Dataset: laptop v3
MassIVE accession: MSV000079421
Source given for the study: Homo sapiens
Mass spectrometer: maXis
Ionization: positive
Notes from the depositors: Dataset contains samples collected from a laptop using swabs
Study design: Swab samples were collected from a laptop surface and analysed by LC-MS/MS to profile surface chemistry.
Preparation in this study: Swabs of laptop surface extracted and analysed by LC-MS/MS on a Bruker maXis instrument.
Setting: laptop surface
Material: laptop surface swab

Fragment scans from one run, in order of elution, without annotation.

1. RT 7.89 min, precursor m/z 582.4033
strong (>30%): 582.4020
weak (<5%): 173.1549 212.0884 314.1866 389.9025 444.3099 515.3647 516.3658 533.4167 568.3185 578.3795 579.4156 580.3701 580.4254

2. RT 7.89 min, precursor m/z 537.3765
strong (>30%): 535.3983 537.3747
medium (5-30%): 109.0276 274.2249 279.1566 299.1512 313.2964 336.7957 383.3066 433.3918 448.8104 469.3356 517.3597 534.3787

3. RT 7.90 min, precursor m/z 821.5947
strong (>30%): 821.5935
weak (<5%): 295.1433 352.2217 353.2487 478.3628 515.3837 637.4703 761.7900 783.0372 800.5082 818.5419 818.5734 818.6252 819.5460

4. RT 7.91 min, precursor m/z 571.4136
strong (>30%): 231.1926 317.1704 571.4124
medium (5-30%): 173.1512 185.1286 315.1569 318.1700 319.1981 369.2631 428.3219 487.3213 503.3736 568.4151 569.3884

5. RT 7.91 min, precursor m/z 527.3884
strong (>30%): 527.3907
medium (5-30%): 147.1097 149.0966 155.0652 159.1126 193.0874 207.2191 274.1220 301.1796 383.3367 391.3679 469.3822 511.2928 525.8783

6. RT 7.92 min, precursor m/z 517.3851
strong (>30%): 261.1459 517.3843
medium (5-30%): 233.1101 262.1479 263.1521 515.3657
weak (<5%): 121.0990 163.1142

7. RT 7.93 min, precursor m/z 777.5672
strong (>30%): 777.5677
medium (5-30%): 775.5354
weak (<5%): 184.0739 297.0115 337.2073 401.2082 485.2784 533.3838 558.4243 705.5079 713.5010 732.1373 773.4955 774.5236

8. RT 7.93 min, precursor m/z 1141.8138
strong (>30%): 1141.8123
weak (<5%): 146.9941 226.9478 307.1815 333.1408 351.1887 430.9125 549.3856 589.4069 590.4360 759.0462 815.5074 1137.7501 1138.7471

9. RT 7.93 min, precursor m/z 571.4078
strong (>30%): 173.1526 231.1937 315.1518 317.1706 318.1755 429.2695 568.4245 569.3818 569.4137 571.4052
medium (5-30%): 115.1102 487.3205 488.3398 568.8717

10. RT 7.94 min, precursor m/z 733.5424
strong (>30%): 733.5425
weak (<5%): 131.0936 377.2337 391.2433 405.2233 433.2812 477.3574 479.2724 479.3589 563.3607 729.5095 729.5562 730.7522 731.5211

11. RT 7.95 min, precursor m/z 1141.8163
strong (>30%): 1141.8124
weak (<5%): 108.1034 260.2092 265.9710 333.1571 362.9538 517.3773 562.4077 566.8872 633.4352 663.4824 699.4586 1110.2332 1139.7904

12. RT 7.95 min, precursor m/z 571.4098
strong (>30%): 173.1538 185.1380 231.2007 289.2367 315.1561 317.1707 485.3326 568.3681 568.4247 569.3841 569.4283 571.4022
medium (5-30%): 318.1761 445.3142

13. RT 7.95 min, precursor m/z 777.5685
strong (>30%): 775.5220 777.5685
medium (5-30%): 249.1442 433.2299 517.2847 517.3037 520.2950 522.2737 573.3731 773.4988 773.5406 774.5253 774.9780 775.3450

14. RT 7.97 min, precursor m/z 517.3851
strong (>30%): 261.1452
medium (5-30%): 262.1514 263.1533 515.3658 517.3844

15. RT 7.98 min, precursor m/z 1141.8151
strong (>30%): 1141.8096
weak (<5%): 226.9475 261.1463 370.9794 477.3586 533.3766 561.4106 590.3859 590.4188 609.2523 633.4346 721.4585 1139.7024 1139.7876

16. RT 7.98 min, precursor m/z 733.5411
strong (>30%): 733.5394
medium (5-30%): 401.2255 447.2629 730.5201 731.5107
weak (<5%): 226.9525 251.1222 337.1038 363.2451 402.2460 451.2349 467.3174 729.5239 731.5715

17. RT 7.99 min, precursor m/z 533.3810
strong (>30%): 533.3808
medium (5-30%): 531.3712
weak (<5%): 161.0980 163.1057 181.0491 219.1070 249.1136 277.1391 279.1552 281.2865 328.2393 341.2509 391.7692 531.4023

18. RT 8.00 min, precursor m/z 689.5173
strong (>30%): 689.5145
medium (5-30%): 687.4792
weak (<5%): 267.1230 361.2325 362.2250 407.2437 431.2177 435.2615 489.3530 642.4157 655.9514 672.4420 685.5082 686.4709

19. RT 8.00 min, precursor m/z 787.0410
strong (>30%): 787.0385
medium (5-30%): 365.1374 764.8322 783.5564 784.5524 785.1773 785.5356
weak (<5%): 376.2184 513.3533 533.3794 734.0493 783.5200 783.6216 783.7119

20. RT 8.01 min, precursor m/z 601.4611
strong (>30%): 601.4638
weak (<5%): 233.1111 317.1752 321.1681 343.1952 345.2029 346.2031 392.3164 429.3477 472.5336 533.3724 533.4803 599.3867 599.4332

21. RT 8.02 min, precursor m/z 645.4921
strong (>30%): 645.4913
medium (5-30%): 643.4625
weak (<5%): 123.0454 347.2194 389.2098 391.2423 423.0925 443.3051 463.3533 501.3615 561.3862 590.3833 591.6208 642.4540

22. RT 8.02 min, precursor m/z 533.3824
strong (>30%): 533.3820
medium (5-30%): 531.3787
weak (<5%): 119.0831 146.1689 193.0826 223.1255 228.2463 249.1129 259.1267 268.2562 279.1517 310.1396 337.2049 531.4117

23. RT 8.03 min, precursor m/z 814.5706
strong (>30%): 814.5705
medium (5-30%): 477.2692 533.3776 765.4671 778.7725 786.5311 787.0781 795.8503 810.5331 810.5827 810.8619 811.5627 811.7839 812.5932

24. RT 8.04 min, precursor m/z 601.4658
strong (>30%): 601.4651
medium (5-30%): 599.4492
weak (<5%): 117.9896 167.1119 317.1331 343.1784 345.2010 345.2525 346.2226 359.2265 487.3456 533.3749 534.3911 536.4042

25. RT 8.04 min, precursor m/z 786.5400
strong (>30%): 786.5389
medium (5-30%): 184.0678 783.5343 783.8536
weak (<5%): 226.9481 365.1400 367.1372 533.3820 766.8308 767.1868 767.4811 784.1838 784.5365 784.8371

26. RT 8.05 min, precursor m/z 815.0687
strong (>30%): 815.0717
medium (5-30%): 517.3597 786.5383 787.0429 795.5239 811.5670 812.5563 812.8541 813.5516
weak (<5%): 515.3218 631.4524 763.9998 812.7067 813.1931

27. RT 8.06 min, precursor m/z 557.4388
strong (>30%): 557.4388
medium (5-30%): 301.1392
weak (<5%): 173.1373 269.3175 287.1840 301.1852 305.1678 325.8362 354.2296 387.3271 477.3666 532.0117 555.4158 555.4280

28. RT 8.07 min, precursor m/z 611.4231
strong (>30%): 611.4252
medium (5-30%): 608.7505 609.0882 609.4222 609.7628
weak (<5%): 257.1647 359.1758 458.3221 543.3906 569.4193 582.4182 592.8348 608.4146 608.4606

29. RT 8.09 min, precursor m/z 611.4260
strong (>30%): 611.4258
medium (5-30%): 608.7528 609.4280
weak (<5%): 139.1091 162.8705 576.9144 591.9222 593.1760 606.8141 608.4450 608.4619 609.0841 609.6390 609.7568

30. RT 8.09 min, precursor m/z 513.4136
strong (>30%): 513.4148
medium (5-30%): 511.3994
weak (<5%): 204.9766 255.1528 261.1498 291.2329 313.8953 322.8112 367.1958 383.3470 416.5054 477.8941 479.0206 480.7238

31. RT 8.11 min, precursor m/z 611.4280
strong (>30%): 611.4283
weak (<5%): 359.1910 608.4574 608.7524 609.0833 609.4245 609.4701 609.7512

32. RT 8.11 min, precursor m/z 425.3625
strong (>30%): 425.3634
medium (5-30%): 133.1058 253.1924 411.3676
weak (<5%): 119.0858 143.0879 145.1065 163.1118 169.1038 175.1116 201.1263 215.1443 229.1655 423.2681

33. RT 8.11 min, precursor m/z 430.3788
strong (>30%): 105.0714 131.0851 133.1001 143.0892 145.0986 147.0779 147.1152 157.1022 159.1195 175.1126 235.2359 393.3532 411.3636 430.3796

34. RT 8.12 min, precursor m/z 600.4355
strong (>30%): 173.1533 214.1573 317.1732 345.2042 600.4342
medium (5-30%): 231.1967 261.1454 343.2213 346.2035 445.3167 446.3143 485.3621 533.4111 597.4337

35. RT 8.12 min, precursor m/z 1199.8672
strong (>30%): 1199.8628
weak (<5%): 133.1035 216.9477 233.1767 269.8546 319.0751 430.9199 513.2642 589.3237 591.3578 663.4488 856.3843 917.9500 1016.9986

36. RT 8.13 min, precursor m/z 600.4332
strong (>30%): 115.1111 173.1541 214.1569 231.1960 311.2296 317.1712 343.2274 345.2041 346.1992 427.3014 429.2800 597.4405 598.3807
medium (5-30%): 369.2646

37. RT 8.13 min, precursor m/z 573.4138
strong (>30%): 317.1723
medium (5-30%): 318.1774 571.4627 573.4135
weak (<5%): 315.1591

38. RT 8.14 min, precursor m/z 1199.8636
strong (>30%): 1199.8625
weak (<5%): 313.8349 430.9028 579.2993 593.4977 706.5734 757.4127 820.0663 1031.0833 1181.4862 1184.8241 1195.2511 1197.7701 1197.8286

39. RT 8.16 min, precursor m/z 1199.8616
strong (>30%): 1199.8547
weak (<5%): 129.9850 226.9477 253.1087 613.4578 633.4569 683.5162 856.4083 889.6625 931.6459 981.6530 1038.6423 1195.8057 1196.7639

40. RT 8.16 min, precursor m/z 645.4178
strong (>30%): 611.4220 611.9252 612.4238
medium (5-30%): 317.1697 347.2151 443.3089 577.3932 610.4149 610.9387 612.9243 642.4686 643.4598
weak (<5%): 198.1693 444.3082

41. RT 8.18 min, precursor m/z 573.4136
strong (>30%): 317.1736
medium (5-30%): 318.1738 319.1827 573.4120
weak (<5%): 315.1563 571.4167

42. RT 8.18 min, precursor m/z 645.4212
strong (>30%): 611.4251 611.9248 612.4280 643.4565
medium (5-30%): 317.1804 348.2092 361.2030 391.2097 393.2553 575.4381 612.9290 627.8981 642.4614 643.6134

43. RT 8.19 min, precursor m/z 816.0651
strong (>30%): 816.0659
medium (5-30%): 365.1380 392.1999 505.3865 602.0809 772.5172 800.7509 812.5770 812.7199 813.2431 813.5540 813.8414 814.0237 814.1976

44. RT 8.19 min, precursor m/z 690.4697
strong (>30%): 687.4767 688.1280 688.4800 690.4694
medium (5-30%): 226.9593 407.2378 431.2758 433.2423 622.4706 651.9389 661.4350 688.5782 688.7936 688.9648

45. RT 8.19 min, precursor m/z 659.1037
strong (>30%): 401.2315 657.4661 659.1035
medium (5-30%): 261.1460 319.1923 375.2060 377.1809 402.2395 404.2442 589.3922 643.4436 655.4523 655.4977 656.4917

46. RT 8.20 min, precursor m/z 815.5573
strong (>30%): 815.5606
medium (5-30%): 129.9892 365.1349 573.4077 802.5182 811.6299 812.4904 812.5394 812.5620 812.5828 812.8430 813.2693 813.5232 813.8463

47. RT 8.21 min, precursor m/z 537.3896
strong (>30%): 534.4129 535.3928
medium (5-30%): 166.0879 189.0880 205.0750 219.1304 231.2112 235.2410 285.1784 471.3237 471.3868 472.3612 502.6695 535.2360

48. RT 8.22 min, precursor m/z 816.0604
strong (>30%): 816.0623
medium (5-30%): 317.1711 573.4088 574.4269 679.4533 813.5328 813.5618
weak (<5%): 305.1445 533.2605 770.1466 798.2001 812.5735 812.6166 813.9961

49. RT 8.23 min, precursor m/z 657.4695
strong (>30%): 401.2270 657.4709
medium (5-30%): 211.0892 399.2215 400.2032 400.2934 402.2290 403.2443 405.2194 437.9322 469.3573 653.5017 654.5043 655.4595

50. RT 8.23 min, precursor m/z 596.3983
strong (>30%): 317.1700 596.4000
medium (5-30%): 111.0800 158.9648 167.1302 183.0983 226.9482 295.1969 318.1805 457.3091 580.8925 593.4252 593.4351 594.4076

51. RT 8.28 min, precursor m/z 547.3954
strong (>30%): 547.3925
medium (5-30%): 157.0974 219.1452 261.1529 275.1460 289.1413 290.2209 292.2162 347.2228 427.2570 479.8452 545.3671 545.4155 545.8882

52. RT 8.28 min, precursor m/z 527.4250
strong (>30%): 527.4281
medium (5-30%): 95.0858 105.0670 143.1049 175.1154 240.1001 262.1500 263.1523 273.2636 275.1597 457.3120 458.3446 525.3475 525.4105

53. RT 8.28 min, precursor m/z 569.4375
strong (>30%): 317.1701 569.4382
medium (5-30%): 125.0604 153.0832 191.0674 226.9459 264.0950 315.1547 403.3303 498.0926 527.3526 566.0253 566.4059 567.4197

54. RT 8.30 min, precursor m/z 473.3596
strong (>30%): 473.3615
medium (5-30%): 205.1121 249.1471 327.2153 336.9264 382.8622 385.0169 428.4417 444.7368 455.0746 471.3231
weak (<5%): 184.8870 435.3513 470.4351

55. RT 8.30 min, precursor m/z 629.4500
strong (>30%): 173.1536 214.1522 231.1902 345.1996 346.2039 347.2234 375.2188 377.2357 563.4303 626.4901 627.4589 627.5257 627.6006 627.9047

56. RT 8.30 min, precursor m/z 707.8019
strong (>30%): 365.1347 704.5102 705.4920 707.8042
medium (5-30%): 299.1128 366.1473 419.2331 575.4286 640.4384 652.6168 675.9198 676.1990 676.4667 695.5245

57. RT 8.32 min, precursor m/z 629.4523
strong (>30%): 173.1548 185.1355 232.2001 345.2000 347.2202 377.2298 627.4514
medium (5-30%): 115.1114 117.0870 214.1578 311.2198 375.2076 626.4312 626.9466

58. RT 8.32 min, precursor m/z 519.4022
strong (>30%): 233.1147 235.1293 519.3958
medium (5-30%): 93.0722 105.0813 197.0871 232.2012 234.1185 236.1460 250.1529 298.3430 513.8775 516.3917 517.3843

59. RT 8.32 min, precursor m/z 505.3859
strong (>30%): 505.3835
medium (5-30%): 183.1337 214.1841 215.1339 254.0962 297.1352 321.2430 359.8538 421.3343 438.2272 447.3869 502.4202 503.3642 503.3976

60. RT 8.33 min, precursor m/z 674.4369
strong (>30%): 640.4439 640.9468 641.4434
medium (5-30%): 362.9271 403.2465 417.2224 537.3882 641.9468 651.4391 671.0998 671.4548 671.4926 672.4621 672.5015
